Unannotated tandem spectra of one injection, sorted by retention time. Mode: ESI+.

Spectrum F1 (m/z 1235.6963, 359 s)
pico 288.1917 intens. 47
pico 818.5307 intens. 63
pico 1066.6718 intens. 205
pico 1067.6747 intens. 52
pico 1084.6826 intens. 1000
pico 1085.6855 intens. 276
pico 1102.6926 intens. 137
pico 1120.7021 intens. 61
pico 1138.7145 intens. 46

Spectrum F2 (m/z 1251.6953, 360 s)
pico 242.1860 intens. 46
pico 288.1916 intens. 43
pico 516.3279 intens. 86
pico 560.3538 intens. 166
pico 622.4059 intens. 206
pico 776.4850 intens. 40
pico 1064.6569 intens. 72
pico 1082.6664 intens. 388
pico 1083.6699 intens. 113
pico 1099.7031 intens. 47
pico 1100.6772 intens. 631
pico 1101.6804 intens. 168
pico 1103.7141 intens. 44
pico 1118.6879 intens. 1000
pico 1119.6907 intens. 326
pico 1136.6980 intens. 84

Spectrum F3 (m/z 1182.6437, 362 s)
pico 174.1238 intens. 50
pico 242.1863 intens. 104
pico 244.1654 intens. 62
pico 288.1917 intens. 114
pico 356.2540 intens. 44
pico 578.3786 intens. 42
pico 596.3909 intens. 72
pico 818.5296 intens. 84
pico 836.5430 intens. 56
pico 1048.6583 intens. 45
pico 1066.6714 intens. 308
pico 1067.6752 intens. 104
pico 1083.6718 intens. 54
pico 1084.6820 intens. 1000
pico 1085.6854 intens. 332
pico 1102.6925 intens. 240
pico 1103.6954 intens. 82

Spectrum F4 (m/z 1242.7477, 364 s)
pico 386.3527 intens. 243
pico 1076.7211 intens. 88
pico 1094.7394 intens. 120
pico 1100.7310 intens. 86
pico 1118.7454 intens. 220
pico 1119.7394 intens. 89
pico 1136.7540 intens. 579
pico 1137.7509 intens. 166
pico 1154.7627 intens. 628
pico 1155.7673 intens. 183
pico 1162.7362 intens. 182
pico 1180.7402 intens. 536
pico 1181.7354 intens. 109
pico 1198.7511 intens. 1000
pico 1199.7533 intens. 232
pico 1224.7283 intens. 244
pico 1225.7206 intens. 81
pico 1242.7455 intens. 827

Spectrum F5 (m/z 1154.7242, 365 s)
pico 386.3522 intens. 41
pico 560.3542 intens. 62
pico 614.4019 intens. 30
pico 632.4107 intens. 102
pico 660.4059 intens. 157
pico 1050.7218 intens. 51
pico 1056.7103 intens. 33
pico 1074.7188 intens. 83
pico 1075.7258 intens. 45
pico 1092.7279 intens. 217
pico 1093.7344 intens. 69
pico 1110.7399 intens. 402
pico 1111.7440 intens. 127
pico 1118.7054 intens. 105
pico 1135.7178 intens. 43
pico 1136.7090 intens. 399
pico 1137.7098 intens. 122
pico 1154.7220 intens. 1000

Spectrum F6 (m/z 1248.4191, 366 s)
pico 142.0264 intens. 62
pico 243.0265 intens. 49
pico 268.0581 intens. 105
pico 286.0685 intens. 273
pico 299.2579 intens. 1000
pico 300.2614 intens. 79
pico 485.0455 intens. 106
pico 788.1163 intens. 79

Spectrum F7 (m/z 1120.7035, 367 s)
pico 596.3902 intens. 152
pico 614.4009 intens. 939
pico 615.4048 intens. 118
pico 642.3959 intens. 227
pico 854.5522 intens. 103
pico 1042.6564 intens. 44
pico 1102.6927 intens. 169
pico 1103.6969 intens. 49
pico 1120.7029 intens. 1000

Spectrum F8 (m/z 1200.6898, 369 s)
pico 818.5312 intens. 288
pico 854.5525 intens. 188
pico 1016.6744 intens. 176
pico 1034.6852 intens. 173
pico 1060.6669 intens. 172
pico 1066.6703 intens. 210
pico 1076.6997 intens. 271
pico 1084.6823 intens. 385
pico 1094.7091 intens. 600
pico 1102.6913 intens. 828
pico 1103.6973 intens. 278
pico 1112.7203 intens. 452
pico 1120.6958 intens. 357
pico 1138.6979 intens. 561
pico 1156.7086 intens. 860
pico 1157.7137 intens. 285
pico 1182.6865 intens. 374
pico 1200.6979 intens. 1000

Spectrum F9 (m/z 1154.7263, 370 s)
pico 560.3538 intens. 125
pico 561.3574 intens. 33
pico 632.4108 intens. 167
pico 633.4147 intens. 95
pico 660.4066 intens. 136
pico 661.4108 intens. 75
pico 1050.7216 intens. 58
pico 1074.7183 intens. 119
pico 1091.7360 intens. 41
pico 1092.7302 intens. 212
pico 1093.7334 intens. 61
pico 1110.7408 intens. 408
pico 1111.7445 intens. 66
pico 1118.7064 intens. 159
pico 1135.7196 intens. 74
pico 1136.7097 intens. 421
pico 1137.7136 intens. 94
pico 1154.7268 intens. 1000

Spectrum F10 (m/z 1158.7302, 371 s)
pico 1036.7030 intens. 93
pico 1041.4164 intens. 45
pico 1054.7177 intens. 77
pico 1078.7109 intens. 156
pico 1079.6892 intens. 45
pico 1095.7273 intens. 78
pico 1096.7286 intens. 399
pico 1097.7228 intens. 97
pico 1113.7604 intens. 305
pico 1114.7378 intens. 771
pico 1115.7404 intens. 159
pico 1121.7275 intens. 47
pico 1122.7041 intens. 242
pico 1123.6985 intens. 51
pico 1139.7258 intens. 77
pico 1140.7150 intens. 367
pico 1141.7161 intens. 80
pico 1158.7290 intens. 1000

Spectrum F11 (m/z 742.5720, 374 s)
pico 369.3264 intens. 21
pico 385.3406 intens. 24
pico 386.3528 intens. 323
pico 387.3561 intens. 46
pico 460.3898 intens. 15
pico 724.5618 intens. 24
pico 742.5723 intens. 1000

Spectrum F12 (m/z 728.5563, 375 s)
pico 121.1012 intens. 11
pico 355.3105 intens. 18
pico 372.3372 intens. 251
pico 373.3405 intens. 33
pico 386.3528 intens. 162
pico 387.3566 intens. 14
pico 710.5458 intens. 46
pico 711.5526 intens. 12
pico 728.5572 intens. 1000

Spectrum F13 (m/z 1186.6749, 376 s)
pico 344.3054 intens. 157
pico 1002.6580 intens. 155
pico 1020.6692 intens. 181
pico 1046.6403 intens. 148
pico 1062.6805 intens. 137
pico 1064.6595 intens. 156
pico 1080.6917 intens. 477
pico 1098.7056 intens. 515
pico 1111.6941 intens. 117
pico 1112.1863 intens. 93
pico 1124.6770 intens. 499
pico 1125.6838 intens. 164
pico 1142.6838 intens. 795
pico 1143.6941 intens. 242
pico 1150.6592 intens. 112
pico 1168.6694 intens. 506
pico 1169.6628 intens. 155
pico 1186.6726 intens. 1000

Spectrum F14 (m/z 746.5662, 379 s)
pico 355.3103 intens. 27
pico 372.3372 intens. 481
pico 373.3405 intens. 62
pico 728.5572 intens. 132
pico 729.5604 intens. 38
pico 746.5677 intens. 1000

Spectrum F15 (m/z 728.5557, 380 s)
pico 355.3106 intens. 26
pico 372.3372 intens. 426
pico 373.3406 intens. 54
pico 710.5466 intens. 61
pico 728.5573 intens. 1000

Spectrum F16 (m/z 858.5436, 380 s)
pico 355.3107 intens. 40
pico 372.3372 intens. 218
pico 512.4208 intens. 197
pico 656.4636 intens. 43
pico 674.4737 intens. 170
pico 675.4765 intens. 40
pico 754.5358 intens. 141
pico 796.5468 intens. 86
pico 814.5571 intens. 1000
pico 815.5603 intens. 305
pico 858.5463 intens. 524

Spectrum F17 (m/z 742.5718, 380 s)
pico 369.3261 intens. 22
pico 386.3526 intens. 363
pico 387.3559 intens. 44
pico 460.3893 intens. 20
pico 724.5615 intens. 26
pico 742.5722 intens. 1000

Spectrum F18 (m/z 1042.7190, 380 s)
pico 153.1273 intens. 15
pico 372.3375 intens. 18
pico 987.7064 intens. 18
pico 988.6918 intens. 25
pico 1005.7167 intens. 35
pico 1006.6967 intens. 98
pico 1007.6992 intens. 25
pico 1023.7288 intens. 78
pico 1024.7050 intens. 362
pico 1025.7078 intens. 100
pico 1042.7157 intens. 1000

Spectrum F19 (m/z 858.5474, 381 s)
pico 355.3106 intens. 41
pico 372.3372 intens. 219
pico 512.4207 intens. 209
pico 656.4634 intens. 41
pico 674.4736 intens. 186
pico 754.5356 intens. 149
pico 755.5387 intens. 42
pico 796.5468 intens. 80
pico 813.5446 intens. 51
pico 814.5569 intens. 1000
pico 815.5604 intens. 296
pico 858.5463 intens. 528

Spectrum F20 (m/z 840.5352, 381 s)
pico 324.1441 intens. 40
pico 372.3372 intens. 248
pico 398.3531 intens. 58
pico 512.4208 intens. 203
pico 526.4363 intens. 47
pico 596.4406 intens. 77
pico 638.4519 intens. 54
pico 656.4628 intens. 305
pico 657.4653 intens. 68
pico 735.5505 intens. 99
pico 736.5206 intens. 222
pico 737.5262 intens. 77
pico 796.5453 intens. 1000
pico 797.5493 intens. 311
pico 840.5355 intens. 463

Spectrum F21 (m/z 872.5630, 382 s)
pico 386.3527 intens. 185
pico 526.4362 intens. 213
pico 670.4783 intens. 42
pico 688.4892 intens. 196
pico 689.4921 intens. 49
pico 768.5513 intens. 131
pico 810.5619 intens. 72
pico 828.5729 intens. 1000
pico 829.5757 intens. 286
pico 872.5622 intens. 377

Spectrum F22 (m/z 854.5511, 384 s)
pico 386.3528 intens. 263
pico 526.4362 intens. 249
pico 610.4576 intens. 77
pico 670.4786 intens. 298
pico 671.4816 intens. 55
pico 750.5411 intens. 230
pico 751.5444 intens. 67
pico 810.5623 intens. 1000
pico 811.5656 intens. 284
pico 854.5515 intens. 340

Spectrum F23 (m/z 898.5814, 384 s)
pico 386.3528 intens. 171
pico 552.4519 intens. 191
pico 553.4553 intens. 42
pico 688.4892 intens. 192
pico 794.5672 intens. 127
pico 795.5708 intens. 40
pico 836.5776 intens. 45
pico 854.5883 intens. 1000
pico 855.5915 intens. 305
pico 898.5781 intens. 387

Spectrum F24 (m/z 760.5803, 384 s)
pico 369.3262 intens. 36
pico 386.3527 intens. 405
pico 387.3560 intens. 51
pico 460.3895 intens. 18
pico 616.4673 intens. 19
pico 742.5724 intens. 68
pico 760.5831 intens. 1000

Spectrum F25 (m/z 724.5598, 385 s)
pico 386.3527 intens. 529
pico 387.3560 intens. 81
pico 724.5620 intens. 1000

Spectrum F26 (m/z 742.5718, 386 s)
pico 369.3261 intens. 25
pico 386.3526 intens. 370
pico 387.3560 intens. 43
pico 460.3894 intens. 19
pico 724.5616 intens. 26
pico 742.5722 intens. 1000

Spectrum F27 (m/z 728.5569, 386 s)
pico 355.3103 intens. 25
pico 372.3372 intens. 421
pico 373.3405 intens. 54
pico 710.5464 intens. 55
pico 728.5573 intens. 1000

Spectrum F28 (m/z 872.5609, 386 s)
pico 386.3528 intens. 166
pico 526.4362 intens. 203
pico 670.4785 intens. 46
pico 688.4892 intens. 195
pico 768.5516 intens. 141
pico 810.5621 intens. 79
pico 828.5729 intens. 1000
pico 829.5758 intens. 276
pico 872.5623 intens. 375

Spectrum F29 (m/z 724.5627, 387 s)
pico 386.3528 intens. 507
pico 387.3560 intens. 68
pico 724.5623 intens. 1000

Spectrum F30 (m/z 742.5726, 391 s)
pico 369.3263 intens. 21
pico 386.3528 intens. 340
pico 387.3560 intens. 42
pico 460.3892 intens. 18
pico 724.5621 intens. 29
pico 742.5727 intens. 1000

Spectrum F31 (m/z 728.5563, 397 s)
pico 355.3105 intens. 29
pico 372.3371 intens. 412
pico 373.3404 intens. 58
pico 710.5462 intens. 57
pico 728.5571 intens. 1000

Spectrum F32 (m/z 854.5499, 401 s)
pico 386.3527 intens. 264
pico 526.4362 intens. 272
pico 527.4395 intens. 46
pico 610.4573 intens. 79
pico 670.4785 intens. 290
pico 671.4817 intens. 69
pico 750.5410 intens. 245
pico 751.5444 intens. 70
pico 810.5622 intens. 1000
pico 811.5652 intens. 299
pico 854.5516 intens. 309

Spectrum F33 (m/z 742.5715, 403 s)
pico 369.3260 intens. 21
pico 386.3527 intens. 346
pico 387.3560 intens. 46
pico 460.3895 intens. 18
pico 724.5620 intens. 25
pico 742.5725 intens. 1000

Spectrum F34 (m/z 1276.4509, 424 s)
pico 142.0264 intens. 77
pico 152.0706 intens. 60
pico 184.0369 intens. 50
pico 243.0265 intens. 94
pico 250.0476 intens. 56
pico 268.0579 intens. 169
pico 286.0685 intens. 353
pico 322.9925 intens. 47
pico 327.2892 intens. 1000
pico 328.2924 intens. 71
pico 379.0188 intens. 50
pico 423.0907 intens. 40
pico 485.0453 intens. 91

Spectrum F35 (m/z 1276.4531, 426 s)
pico 127.0388 intens. 43
pico 142.0265 intens. 100
pico 152.0705 intens. 58
pico 184.0369 intens. 64
pico 232.0369 intens. 46
pico 243.0262 intens. 81
pico 250.0471 intens. 56
pico 268.0578 intens. 197
pico 286.0685 intens. 380
pico 313.2739 intens. 85
pico 322.9925 intens. 48
pico 325.2738 intens. 46
pico 327.2892 intens. 1000
pico 328.2929 intens. 65
pico 379.0181 intens. 41
pico 423.0894 intens. 65
pico 485.0466 intens. 127

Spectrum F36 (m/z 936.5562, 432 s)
pico 282.2792 intens. 44
pico 313.2735 intens. 1000
pico 314.2767 intens. 100
pico 393.2397 intens. 105
pico 436.2821 intens. 141
pico 454.2925 intens. 83

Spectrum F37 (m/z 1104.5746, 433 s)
pico 155.0103 intens. 64
pico 282.2790 intens. 43
pico 313.2736 intens. 1000
pico 314.2769 intens. 93
pico 325.2736 intens. 505
pico 326.2768 intens. 47
pico 393.2401 intens. 109
pico 436.2822 intens. 140
pico 454.2929 intens. 57

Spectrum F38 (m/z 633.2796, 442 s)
pico 109.1015 intens. 40
pico 123.0804 intens. 64
pico 155.0103 intens. 109
pico 325.2736 intens. 1000
pico 326.2768 intens. 136
pico 461.2657 intens. 43

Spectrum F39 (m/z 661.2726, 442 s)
pico 176.9922 intens. 127
pico 195.0028 intens. 147
pico 256.9584 intens. 167
pico 269.0395 intens. 105
pico 313.2734 intens. 590
pico 314.2768 intens. 66
pico 330.9952 intens. 212
pico 349.0059 intens. 1000
pico 415.2216 intens. 50
pico 507.2691 intens. 108
pico 643.2616 intens. 67
pico 661.2723 intens. 273

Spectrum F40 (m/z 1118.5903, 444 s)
pico 155.0103 intens. 71
pico 296.2948 intens. 50
pico 313.2744 intens. 45
pico 325.2735 intens. 425
pico 327.2892 intens. 1000
pico 328.2926 intens. 93
pico 339.2896 intens. 64
pico 407.2559 intens. 97
pico 450.2977 intens. 142
pico 468.3081 intens. 58

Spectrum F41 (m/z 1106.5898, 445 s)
pico 155.0103 intens. 63
pico 296.2947 intens. 58
pico 313.2734 intens. 428
pico 327.2892 intens. 1000
pico 328.2925 intens. 104
pico 407.2557 intens. 111
pico 450.2975 intens. 105
pico 468.3079 intens. 78

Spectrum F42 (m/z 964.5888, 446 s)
pico 296.2944 intens. 55
pico 327.2892 intens. 1000
pico 328.2927 intens. 120
pico 407.2556 intens. 100
pico 450.2978 intens. 141
pico 468.3080 intens. 62

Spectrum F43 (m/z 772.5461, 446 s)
pico 584.4057 intens. 1000
pico 585.4086 intens. 169
pico 718.5165 intens. 51
pico 754.5357 intens. 181
pico 755.5387 intens. 50
pico 772.5462 intens. 241

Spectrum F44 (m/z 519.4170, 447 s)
pico 176.9923 intens. 312
pico 195.0028 intens. 1000
pico 269.0396 intens. 70
pico 325.2737 intens. 395
pico 326.2769 intens. 68
pico 365.2664 intens. 63
pico 427.2219 intens. 200
pico 445.2325 intens. 50
pico 501.2586 intens. 121
pico 519.4152 intens. 333

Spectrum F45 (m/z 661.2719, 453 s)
pico 123.0804 intens. 42
pico 176.9923 intens. 186
pico 195.0028 intens. 226
pico 256.9584 intens. 202
pico 269.0396 intens. 208
pico 313.2734 intens. 745
pico 314.2766 intens. 90
pico 330.9952 intens. 389
pico 349.0059 intens. 1000
pico 350.0093 intens. 48
pico 415.2218 intens. 113
pico 423.0422 intens. 54
pico 489.2590 intens. 59
pico 507.2688 intens. 197
pico 569.2246 intens. 65
pico 643.2618 intens. 115
pico 661.2722 intens. 540

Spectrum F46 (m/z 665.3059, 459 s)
pico 109.1011 intens. 47
pico 155.0103 intens. 112
pico 291.0028 intens. 41
pico 339.2892 intens. 1000
pico 340.2927 intens. 139
pico 523.4717 intens. 328
pico 524.4752 intens. 187

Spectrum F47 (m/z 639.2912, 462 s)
pico 155.0103 intens. 86
pico 313.2735 intens. 1000
pico 314.2768 intens. 125

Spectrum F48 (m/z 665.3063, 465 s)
pico 155.0103 intens. 116
pico 339.2892 intens. 1000
pico 340.2925 intens. 124
pico 523.4716 intens. 152
pico 524.4750 intens. 89

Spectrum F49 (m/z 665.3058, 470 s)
pico 155.0102 intens. 112
pico 291.0026 intens. 41
pico 339.2892 intens. 1000
pico 340.2926 intens. 124
pico 523.4716 intens. 236
pico 524.4750 intens. 124

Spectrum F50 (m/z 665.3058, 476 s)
pico 109.1011 intens. 47
pico 155.0102 intens. 112
pico 291.0026 intens. 45
pico 339.2892 intens. 1000
pico 340.2925 intens. 111
pico 523.4716 intens. 399
pico 524.4749 intens. 227

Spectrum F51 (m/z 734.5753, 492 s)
pico 109.1011 intens. 85
pico 111.1168 intens. 43
pico 123.1168 intens. 46
pico 239.2370 intens. 51
pico 579.4976 intens. 162
pico 592.5378 intens. 68
pico 593.5153 intens. 67
pico 593.5507 intens. 1000
pico 594.5543 intens. 209

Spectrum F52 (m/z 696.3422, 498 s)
pico 525.1798 intens. 312
pico 554.4857 intens. 91
pico 581.2427 intens. 1000
pico 582.2459 intens. 178
pico 637.3053 intens. 273
pico 638.3085 intens. 60

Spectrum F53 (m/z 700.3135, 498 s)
pico 659.2870 intens. 1000
pico 660.2902 intens. 221
pico 700.3137 intens. 176

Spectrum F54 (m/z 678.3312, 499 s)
pico 393.0859 intens. 46
pico 469.1177 intens. 44
pico 525.1797 intens. 375
pico 526.1828 intens. 56
pico 581.2426 intens. 1000
pico 582.2458 intens. 186
pico 637.3051 intens. 189
pico 638.3080 intens. 45

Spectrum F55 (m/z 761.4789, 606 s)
pico 123.0415 intens. 22
pico 137.0572 intens. 22
pico 158.0332 intens. 13
pico 274.7266 intens. 14
pico 460.1118 intens. 14
pico 644.0172 intens. 14
pico 652.7524 intens. 17
pico 699.0177 intens. 14
pico 761.4793 intens. 1000

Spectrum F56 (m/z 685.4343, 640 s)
pico 113.1451 intens. 39
pico 120.9660 intens. 51
pico 123.0416 intens. 175
pico 130.9168 intens. 36
pico 137.0572 intens. 111
pico 164.0083 intens. 122
pico 183.9437 intens. 40
pico 209.0783 intens. 74
pico 237.1111 intens. 47
pico 267.1211 intens. 44
pico 297.1341 intens. 46
pico 366.0113 intens. 48
pico 447.9991 intens. 51
pico 523.4725 intens. 81
pico 545.4530 intens. 59
pico 550.4188 intens. 52
pico 685.4352 intens. 1000

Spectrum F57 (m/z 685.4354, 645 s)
pico 120.9661 intens. 434
pico 123.0416 intens. 97
pico 148.0343 intens. 62
pico 158.9640 intens. 54
pico 164.0083 intens. 1000
pico 181.0834 intens. 40
pico 209.0785 intens. 42
pico 226.9514 intens. 243
pico 240.9677 intens. 60
pico 401.2064 intens. 46
pico 523.4719 intens. 675
pico 537.4871 intens. 127
pico 538.4897 intens. 71
pico 545.4537 intens. 794
pico 643.4315 intens. 239
pico 685.4354 intens. 958

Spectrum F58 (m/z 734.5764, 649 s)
pico 109.1012 intens. 73
pico 123.1168 intens. 43
pico 239.2367 intens. 47
pico 592.5370 intens. 47
pico 593.5120 intens. 191
pico 593.5498 intens. 1000
pico 594.5154 intens. 47
pico 594.5532 intens. 214

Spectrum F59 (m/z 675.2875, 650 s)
pico 123.0416 intens. 50
pico 176.9923 intens. 183
pico 195.0028 intens. 222
pico 251.0288 intens. 50
pico 256.9583 intens. 219
pico 269.0395 intens. 251
pico 327.2892 intens. 688
pico 328.2925 intens. 87
pico 330.9951 intens. 436
pico 349.0058 intens. 1000
pico 423.0417 intens. 59
pico 429.2373 intens. 119
pico 503.2740 intens. 58
pico 521.2842 intens. 228
pico 535.4725 intens. 41
pico 583.2399 intens. 49
pico 657.2764 intens. 140
pico 675.2878 intens. 568

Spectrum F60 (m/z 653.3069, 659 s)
pico 155.0102 intens. 106
pico 327.2891 intens. 1000
pico 328.2924 intens. 114

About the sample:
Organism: Streptomyces sp.
Acquired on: Q Exactive
Method: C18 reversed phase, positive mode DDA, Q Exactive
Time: 14 days
Extract: methanol
Material: culture extract
Medium: ISP-2 agar
Study: 100 actinobacteria strains in ISP-2 media
Tags: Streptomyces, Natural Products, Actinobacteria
